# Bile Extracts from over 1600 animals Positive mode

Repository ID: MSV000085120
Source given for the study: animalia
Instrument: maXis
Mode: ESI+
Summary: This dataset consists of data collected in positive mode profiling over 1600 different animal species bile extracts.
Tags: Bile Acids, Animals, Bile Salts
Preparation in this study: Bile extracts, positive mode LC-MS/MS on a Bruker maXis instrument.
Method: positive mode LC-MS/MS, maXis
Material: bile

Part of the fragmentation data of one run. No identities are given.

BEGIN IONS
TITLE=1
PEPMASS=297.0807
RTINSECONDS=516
207.027 3
210.967 2
223.029 2
225.041 39
226.042 9
227.018 9
247.004 3
248.990 5
264.972 6
265.020 13
266.019 4
266.995 47
267.999 20
268.998 5
281.055 20
282.047 7
283.027 100
284.027 28
284.965 2
285.021 23
END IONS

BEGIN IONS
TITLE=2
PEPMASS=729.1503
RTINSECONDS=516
167.053 27
168.057 8
184.065 14
211.019 14
225.044 13
239.092 29
240.093 12
285.037 55
286.032 15
287.032 12
299.063 27
300.072 9
344.978 8
355.060 11
359.033 15
415.039 13
418.967 12
418.994 18
419.995 11
467.101 100
468.105 46
469.044 9
469.101 40
541.117 58
542.070 12
542.123 32
543.123 20
729.154 8
END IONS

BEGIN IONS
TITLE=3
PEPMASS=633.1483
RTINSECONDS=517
141.004 2
184.067 2
223.062 9
225.042 5
226.948 3
227.027 2
246.107 3
281.055 3
285.006 4
299.047 3
300.054 4
301.035 2
301.061 2
303.006 2
355.020 2
355.071 5
356.073 5
357.062 4
359.045 2
359.070 2
360.041 2
362.841 2
372.099 2
418.991 2
464.379 2
547.307 2
631.191 2
633.150 100
END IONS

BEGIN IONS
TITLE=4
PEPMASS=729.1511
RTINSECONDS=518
149.036 9
167.052 36
184.067 9
211.017 17
225.040 16
226.037 9
239.092 23
285.034 50
286.019 11
299.059 33
355.072 17
356.065 11
359.032 14
359.058 12
360.038 11
418.995 17
419.996 14
467.103 100
468.101 50
469.099 26
541.116 63
542.122 44
543.126 26
544.122 14
601.185 10
615.140 9
691.117 11
729.156 9
END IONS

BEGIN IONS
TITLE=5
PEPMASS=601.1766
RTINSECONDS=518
167.052 1
169.051 1
223.063 1
225.042 1
283.043 1
299.060 3
300.060 2
301.057 4
302.054 1
345.973 1
346.974 1
357.069 1
361.024 1
417.032 1
418.029 1
601.176 100
END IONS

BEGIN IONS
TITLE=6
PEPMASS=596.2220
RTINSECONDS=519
149.042 7
167.051 34
168.054 5
223.062 19
224.064 5
225.041 23
226.039 5
239.092 9
281.048 12
283.034 4
285.006 13
286.004 3
299.060 100
300.061 26
301.058 16
303.020 3
344.973 13
345.979 4
346.973 3
355.067 19
356.067 9
357.068 4
359.028 13
360.025 5
373.071 3
415.034 15
416.036 4
417.030 3
END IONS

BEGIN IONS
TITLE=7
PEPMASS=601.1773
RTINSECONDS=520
151.038 1
158.955 1
167.055 3
168.050 2
169.044 1
224.064 1
225.061 2
226.043 1
227.036 2
239.094 1
241.091 1
283.049 1
285.002 1
286.005 1
287.006 1
299.060 3
300.064 2
301.058 6
302.037 1
302.062 2
344.980 1
346.974 2
357.072 1
359.034 1
361.025 1
417.023 1
599.218 4
601.175 100
END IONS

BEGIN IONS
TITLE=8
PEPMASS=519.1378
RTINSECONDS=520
147.999 2
149.041 10
167.052 49
168.054 6
169.042 3
223.061 3
225.039 17
239.090 11
240.091 2
266.998 3
281.048 11
283.027 13
284.032 2
285.016 2
299.059 100
300.060 25
301.055 12
326.964 3
342.985 2
344.974 22
345.969 6
346.971 4
359.024 8
414.993 2
415.037 3
416.037 2
END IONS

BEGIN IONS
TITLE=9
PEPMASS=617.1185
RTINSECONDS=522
223.063 1
225.054 2
227.039 1
239.097 1
299.062 3
300.058 2
301.053 2
302.052 1
355.072 1
356.064 1
357.067 1
358.066 1
359.064 1
425.108 1
426.114 1
427.113 1
500.128 1
558.018 1
572.095 1
572.157 1
573.098 1
573.146 2
574.148 1
614.193 3
615.063 1
615.161 4
615.198 4
617.118 100
END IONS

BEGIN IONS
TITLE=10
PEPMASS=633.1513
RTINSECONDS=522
122.033 2
158.952 2
167.050 2
223.057 2
225.039 2
226.947 2
268.974 3
285.007 3
286.999 2
299.054 3
300.069 3
301.049 3
355.057 2
357.051 3
358.030 2
358.063 2
369.354 2
371.098 2
630.556 2
631.121 3
633.149 100
END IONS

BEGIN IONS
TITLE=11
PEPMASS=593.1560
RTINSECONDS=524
149.041 12
167.052 46
168.053 8
221.082 9
223.060 7
225.041 19
239.093 75
240.092 14
241.092 8
266.996 14
268.978 10
281.049 10
285.007 100
286.008 30
287.003 15
299.059 93
300.059 23
301.057 11
303.018 31
304.019 7
344.974 16
355.067 95
356.068 32
357.065 18
373.077 9
400.984 7
418.994 31
419.991 10
END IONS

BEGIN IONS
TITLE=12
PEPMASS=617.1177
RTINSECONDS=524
167.053 1
223.059 2
224.066 1
225.055 2
226.041 1
227.040 2
286.012 1
286.994 1
299.055 4
300.059 2
301.059 3
302.061 1
303.043 1
355.038 1
355.065 1
356.070 1
357.068 2
358.069 1
359.055 1
426.112 1
475.977 1
500.125 1
501.125 1
573.145 1
574.162 1
614.208 1
615.172 2
617.117 100
END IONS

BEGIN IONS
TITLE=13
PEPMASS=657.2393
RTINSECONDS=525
167.048 1
223.066 1
224.043 1
224.064 1
225.040 1
229.014 1
239.089 1
240.081 1
284.030 1
285.009 1
285.054 1
299.066 2
300.062 1
301.039 1
322.177 1
323.162 1
355.037 1
355.063 1
356.072 1
357.045 1
357.072 2
359.015 1
361.023 1
372.098 1
419.990 1
654.151 1
655.157 1
657.239 100
END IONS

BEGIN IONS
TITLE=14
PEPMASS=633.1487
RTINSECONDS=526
158.963 8
167.053 10
189.170 5
223.058 27
225.041 53
226.039 15
226.948 11
227.021 8
266.997 7
268.974 7
283.024 12
284.027 5
285.007 26
286.017 5
287.003 6
299.059 24
300.057 12
303.018 23
304.028 10
321.172 20
355.066 34
356.061 10
359.025 9
371.095 5
373.073 5
397.167 6
453.179 8
633.147 100
END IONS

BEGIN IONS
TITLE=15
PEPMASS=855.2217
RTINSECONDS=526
98.102 5
146.984 5
158.965 7
162.044 5
184.071 12
185.079 4
225.049 5
226.943 5
245.060 4
250.986 5
313.273 5
341.298 6
359.039 6
373.078 7
388.849 5
467.087 4
647.015 4
657.260 8
658.236 11
675.540 6
707.171 6
851.240 12
852.204 6
853.105 7
853.226 17
853.528 5
853.614 6
855.218 100
END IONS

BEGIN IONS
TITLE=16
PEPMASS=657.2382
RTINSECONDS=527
128.082 1
167.050 2
184.884 1
190.171 1
216.922 1
223.035 1
223.066 1
224.056 1
225.038 2
226.037 1
226.953 1
227.033 1
229.003 1
249.074 1
299.070 2
301.057 1
305.005 1
321.179 2
323.157 1
344.977 2
359.022 1
415.022 1
416.025 1
460.991 1
654.145 1
655.090 1
655.129 2
657.238 100
END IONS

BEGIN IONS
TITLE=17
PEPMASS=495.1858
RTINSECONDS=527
109.098 4
158.958 4
184.893 3
219.057 3
226.935 3
227.033 3
263.059 4
268.990 3
271.032 3
286.998 6
297.297 3
305.021 3
341.827 3
356.096 3
381.226 3
381.797 5
495.189 100
END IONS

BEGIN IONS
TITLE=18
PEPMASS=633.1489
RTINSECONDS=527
158.963 6
189.158 6
211.027 5
223.051 9
224.067 4
225.043 15
226.954 11
227.012 4
245.031 4
283.032 5
285.015 5
286.012 3
299.051 5
303.027 3
305.009 6
321.183 4
355.059 10
356.076 7
357.033 4
357.066 8
359.033 4
371.110 4
373.094 3
397.138 5
453.191 3
631.167 3
631.444 5
633.149 100
END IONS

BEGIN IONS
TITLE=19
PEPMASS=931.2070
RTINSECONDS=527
226.948 3
264.266 2
290.042 2
300.062 3
308.058 5
326.018 2
326.058 6
339.283 2
355.062 7
356.069 6
357.067 4
359.022 3
374.081 2
624.511 2
625.514 14
626.488 6
627.524 3
707.099 2
707.175 3
708.166 2
810.499 3
928.547 2
928.625 4
929.144 4
929.246 17
929.579 3
929.638 3
931.210 100
END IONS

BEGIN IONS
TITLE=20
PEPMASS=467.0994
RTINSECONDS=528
137.129 3
159.076 4
168.041 3
184.888 5
225.038 8
227.050 6
268.002 4
270.955 4
284.000 6
301.054 7
465.406 4
467.103 100
END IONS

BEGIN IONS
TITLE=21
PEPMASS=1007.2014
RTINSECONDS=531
184.070 2
200.952 2
216.916 1
223.080 1
270.972 2
299.068 3
300.064 2
313.171 2
336.920 3
355.073 3
360.026 1
361.020 1
371.098 2
418.030 1
431.084 1
460.881 1
543.115 1
553.329 2
553.362 3
553.402 2
554.392 2
707.140 2
1003.156 1
1004.195 2
1004.251 2
1005.123 2
1005.247 1
1007.203 100
END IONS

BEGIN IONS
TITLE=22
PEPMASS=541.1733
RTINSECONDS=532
144.913 4
148.000 5
184.885 4
200.949 9
223.062 7
225.033 6
225.063 8
227.037 6
237.073 6
238.085 6
239.077 23
240.064 5
241.067 5
256.263 4
281.063 5
286.024 4
293.032 4
300.070 8
301.052 5
327.148 4
357.076 8
377.073 5
443.334 4
485.251 5
539.423 7
541.167 100
END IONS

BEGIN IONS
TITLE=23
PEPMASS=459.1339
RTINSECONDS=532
149.044 5
162.891 3
167.051 20
169.028 2
169.049 3
181.068 18
182.072 3
223.061 26
224.060 3
225.030 4
225.079 4
237.077 100
238.051 7
238.077 14
239.085 15
240.062 3
240.094 5
241.078 5
255.094 3
266.990 3
283.026 3
285.009 2
299.013 3
299.060 13
300.063 3
323.239 2
457.344 5
END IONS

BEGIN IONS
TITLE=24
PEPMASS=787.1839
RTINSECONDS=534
783.186 70
784.186 100
785.184 75
787.183 10
END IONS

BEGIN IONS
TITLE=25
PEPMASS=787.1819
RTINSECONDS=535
783.186 72
784.186 100
785.184 74
787.183 10
END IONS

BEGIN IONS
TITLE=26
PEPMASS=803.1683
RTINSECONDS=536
136.998 6
167.053 3
184.071 4
211.016 5
239.093 4
285.034 20
286.036 4
287.033 2
299.060 4
355.071 3
359.054 63
360.056 16
361.051 9
433.074 3
434.074 2
467.100 87
468.102 33
469.097 18
470.101 5
541.118 100
542.119 49
543.118 35
544.116 8
615.137 8
616.138 5
617.136 5
END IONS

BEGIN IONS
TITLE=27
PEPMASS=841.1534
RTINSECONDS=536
184.069 2
299.057 1
355.067 1
356.070 1
357.069 1
418.992 1
663.501 1
781.005 1
781.186 16
782.071 1
782.188 13
783.188 12
784.098 1
784.186 5
785.185 2
839.182 1
841.154 100
END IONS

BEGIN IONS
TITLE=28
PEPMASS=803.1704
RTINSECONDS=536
136.995 6
184.069 4
211.015 6
239.094 3
285.035 20
286.038 4
299.062 4
355.065 2
359.054 65
360.057 17
361.044 6
393.075 2
433.074 2
467.100 82
468.100 35
469.097 19
470.098 4
541.119 100
542.120 48
543.120 31
544.121 11
545.116 2
615.143 7
616.142 4
617.144 3
END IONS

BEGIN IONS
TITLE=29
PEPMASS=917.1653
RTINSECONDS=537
359.048 3
467.103 6
541.120 6
781.189 100
782.010 3
782.189 72
783.186 54
784.189 27
785.170 7
786.195 2
803.165 2
914.636 4
915.176 4
915.661 2
917.154 14
END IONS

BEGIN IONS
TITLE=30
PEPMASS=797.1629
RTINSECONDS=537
146.980 7
164.988 8
167.052 9
184.033 11
184.070 100
225.025 7
239.097 24
285.005 7
285.026 8
299.053 16
303.010 10
355.043 9
355.070 9
359.019 7
415.024 8
418.996 12
459.254 6
460.235 8
467.095 16
541.141 7
737.537 6
793.181 13
794.062 8
794.188 31
795.085 7
795.178 59
797.155 56
END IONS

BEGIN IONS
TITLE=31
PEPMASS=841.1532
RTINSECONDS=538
167.054 1
184.072 2
223.059 1
299.060 1
300.064 1
355.065 1
356.075 1
357.057 1
359.035 1
429.083 1
707.171 1
781.188 14
782.188 12
783.186 11
784.183 5
785.187 3
786.194 1
839.146 1
841.154 100
END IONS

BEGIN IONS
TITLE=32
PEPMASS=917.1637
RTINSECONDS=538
359.054 8
467.100 5
468.103 3
541.119 9
542.125 4
543.127 3
613.524 3
781.187 100
782.188 79
782.966 2
783.189 49
784.052 2
784.185 24
785.132 3
785.185 10
786.198 2
914.635 5
915.214 3
915.261 2
915.662 3
END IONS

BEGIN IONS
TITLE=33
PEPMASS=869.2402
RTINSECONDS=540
146.977 4
184.070 4
184.879 4
223.057 5
226.955 4
238.076 4
285.014 4
355.000 7
355.069 4
359.056 20
360.054 13
467.103 18
468.102 10
469.097 4
541.116 19
542.114 9
781.084 6
781.168 10
781.205 14
782.178 12
783.179 20
784.196 9
785.174 5
865.204 4
865.264 4
866.220 5
867.208 11
869.239 100
END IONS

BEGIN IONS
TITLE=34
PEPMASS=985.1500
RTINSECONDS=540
158.959 40
223.063 6
226.950 35
286.020 5
299.065 10
355.073 9
359.052 31
360.057 8
361.042 7
429.079 6
467.098 21
468.105 9
540.959 5
541.080 6
541.126 32
542.127 15
543.120 13
781.190 100
782.037 9
782.189 75
783.053 9
783.192 50
784.105 8
784.188 27
803.171 9
804.152 7
804.179 7
805.213 6
END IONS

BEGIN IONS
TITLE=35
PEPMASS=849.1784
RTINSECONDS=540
136.998 10
285.032 12
358.985 11
359.057 76
360.045 15
361.046 14
362.052 8
467.100 73
468.097 23
469.099 35
541.035 8
541.119 100
542.119 49
543.115 28
544.111 11
615.140 10
781.190 62
782.192 46
783.101 8
783.179 37
784.194 15
785.197 8
803.180 8
845.157 48
846.049 8
846.157 40
847.140 25
847.220 8
END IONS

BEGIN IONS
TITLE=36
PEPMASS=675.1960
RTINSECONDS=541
167.051 1
223.066 2
225.042 1
225.059 1
226.047 1
239.093 2
241.091 1
285.011 3
286.014 2
287.002 2
299.059 3
300.062 2
301.062 4
302.066 1
305.022 1
355.065 4
356.069 6
357.064 9
358.068 3
359.030 2
359.062 1
360.021 2
361.025 3
373.095 1
375.077 1
420.992 1
673.175 1
675.195 100
END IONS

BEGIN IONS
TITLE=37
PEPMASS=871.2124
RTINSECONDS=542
184.074 4
216.922 4
226.952 8
237.077 5
238.074 4
282.287 4
285.006 4
285.035 9
300.054 5
355.076 6
359.004 5
359.050 10
360.057 4
467.091 5
468.097 6
541.126 19
542.102 5
542.142 9
543.112 6
675.077 5
675.198 26
676.197 10
677.203 11
783.170 6
784.169 6
868.161 4
869.247 29
871.206 100
END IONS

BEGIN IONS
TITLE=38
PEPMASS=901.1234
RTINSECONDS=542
226.937 5
261.065 9
295.079 6
299.067 5
313.266 5
467.112 5
491.075 5
562.549 6
601.512 6
675.189 21
676.193 18
677.169 9
677.207 13
766.579 5
781.182 9
782.075 7
782.193 19
783.177 12
784.162 8
784.203 7
785.190 9
897.616 5
898.201 7
898.274 10
899.165 9
899.285 5
899.611 5
901.122 100
END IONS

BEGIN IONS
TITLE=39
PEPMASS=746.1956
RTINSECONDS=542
167.052 79
168.051 30
169.050 17
184.069 17
225.041 27
226.043 15
239.095 56
240.089 14
241.089 18
253.065 35
299.059 100
300.059 66
301.057 71
302.059 20
344.975 14
346.967 16
355.061 14
359.025 43
360.024 32
361.022 47
362.024 14
417.037 15
467.105 32
468.103 16
541.110 18
675.195 49
676.196 38
677.192 31
END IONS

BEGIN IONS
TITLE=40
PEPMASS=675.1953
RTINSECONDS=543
167.051 1
223.060 1
224.061 1
225.044 1
226.043 1
239.089 1
240.093 1
285.006 2
286.007 1
287.006 2
299.059 3
300.061 2
301.057 3
302.058 1
303.019 1
355.068 4
356.068 4
357.067 6
358.065 2
359.028 1
359.061 1
360.021 1
361.027 2
362.025 1
373.091 1
375.079 1
420.984 1
675.195 100
END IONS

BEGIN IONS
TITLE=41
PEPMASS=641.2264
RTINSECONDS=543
169.024 4
225.043 4
285.006 4
299.053 4
303.017 4
355.046 4
355.069 7
357.030 4
359.021 3
360.023 3
453.053 3
453.136 23
454.141 11
455.144 8
527.112 5
527.165 19
528.139 7
528.171 8
529.150 5
530.162 3
539.115 4
599.071 4
599.176 39
600.179 25
601.188 13
602.182 6
639.301 3
641.227 100
END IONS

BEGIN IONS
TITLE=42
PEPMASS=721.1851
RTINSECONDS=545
167.049 1
223.059 1
225.037 1
227.038 1
237.078 3
238.077 1
239.077 2
240.072 1
285.008 1
286.006 1
287.003 1
299.060 2
300.060 1
301.057 1
355.065 2
356.067 2
357.066 3
358.064 1
359.024 1
360.030 1
361.022 2
371.097 1
373.095 1
429.082 1
430.089 1
431.084 1
432.088 1
721.183 100
END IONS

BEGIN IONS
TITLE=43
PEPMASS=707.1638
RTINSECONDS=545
167.054 3
200.944 2
223.063 2
225.041 2
226.943 2
239.097 2
285.017 3
299.048 2
300.068 3
355.064 2
356.068 4
357.072 2
359.019 3
590.089 2
662.134 2
703.458 2
704.134 8
704.181 6
705.136 15
707.164 100
END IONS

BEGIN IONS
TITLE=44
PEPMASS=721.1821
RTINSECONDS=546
167.051 1
223.062 1
225.043 1
237.076 3
238.077 2
239.075 1
285.007 1
286.008 1
287.005 1
299.058 1
300.062 1
301.057 1
355.068 2
356.067 2
357.064 2
358.065 1
359.026 1
360.025 1
361.024 2
373.085 1
429.082 1
430.087 1
431.085 1
721.182 100
END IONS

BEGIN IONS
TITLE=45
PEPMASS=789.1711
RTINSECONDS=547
151.016 5
184.070 36
225.029 14
299.051 70
300.054 20
301.048 8
310.308 7
373.062 7
467.102 50
468.098 18
469.095 12
470.096 5
541.120 54
542.118 28
543.116 15
544.112 5
610.572 10
615.143 5
721.181 100
722.186 73
723.184 51
724.179 18
731.262 12
732.258 6
743.170 8
785.183 18
786.187 21
787.175 13
END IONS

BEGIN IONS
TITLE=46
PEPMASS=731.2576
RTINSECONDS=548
223.061 1
225.042 1
239.089 1
264.263 2
283.028 1
284.981 1
285.015 1
299.052 1
300.059 1
301.052 1
355.067 2
356.063 1
357.060 1
358.065 1
359.026 1
360.025 1
361.023 1
415.040 1
455.169 1
675.211 1
728.179 1
729.173 1
731.256 100
END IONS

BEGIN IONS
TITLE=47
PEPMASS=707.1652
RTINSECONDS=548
167.053 2
211.020 2
223.066 4
224.063 1
225.038 3
226.042 2
227.021 4
285.007 3
286.002 1
299.060 5
300.062 2
303.027 2
321.161 3
341.004 2
355.065 11
356.044 2
356.071 2
359.025 5
360.014 2
371.101 2
429.087 1
453.124 1
453.170 5
469.207 2
704.127 2
705.101 2
705.142 2
707.168 100
END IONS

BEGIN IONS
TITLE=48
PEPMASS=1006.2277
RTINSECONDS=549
299.058 1
301.061 1
355.067 1
356.075 1
357.068 1
358.078 1
359.027 1
361.024 1
429.093 1
1002.245 1
1003.256 2
1004.182 1
1004.256 2
1006.227 100
END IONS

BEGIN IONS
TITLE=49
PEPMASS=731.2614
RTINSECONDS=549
149.041 2
164.922 1
167.052 3
168.052 1
223.061 2
225.040 3
226.047 2
239.091 5
240.093 2
241.085 2
264.260 2
288.018 2
299.061 8
300.052 2
301.060 3
355.073 1
356.054 3
357.066 2
359.014 2
360.030 2
361.035 2
415.034 3
416.034 2
418.993 4
419.995 3
420.988 2
489.055 2
731.262 100
END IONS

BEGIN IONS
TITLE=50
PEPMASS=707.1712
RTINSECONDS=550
167.049 7
189.163 6
223.059 8
224.065 3
225.044 9
226.043 3
227.019 6
228.035 3
267.009 3
285.013 9
299.060 8
300.049 3
303.021 7
321.174 9
355.068 15
356.072 6
357.069 4
359.025 8
371.103 6
373.083 4
429.087 3
453.176 9
454.171 3
471.184 3
704.112 3
704.143 3
705.125 4
707.168 100
END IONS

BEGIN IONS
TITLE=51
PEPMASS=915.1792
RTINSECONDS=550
95.082 3
123.078 3
225.084 3
233.149 3
239.090 3
299.065 7
300.903 3
305.273 3
355.075 3
359.011 3
360.031 3
418.998 3
430.090 3
533.056 3
609.486 3
611.539 3
781.122 3
781.155 6
782.181 5
887.856 3
911.184 3
911.270 4
912.197 3
912.688 3
913.153 3
913.234 6
913.654 3
915.178 100
END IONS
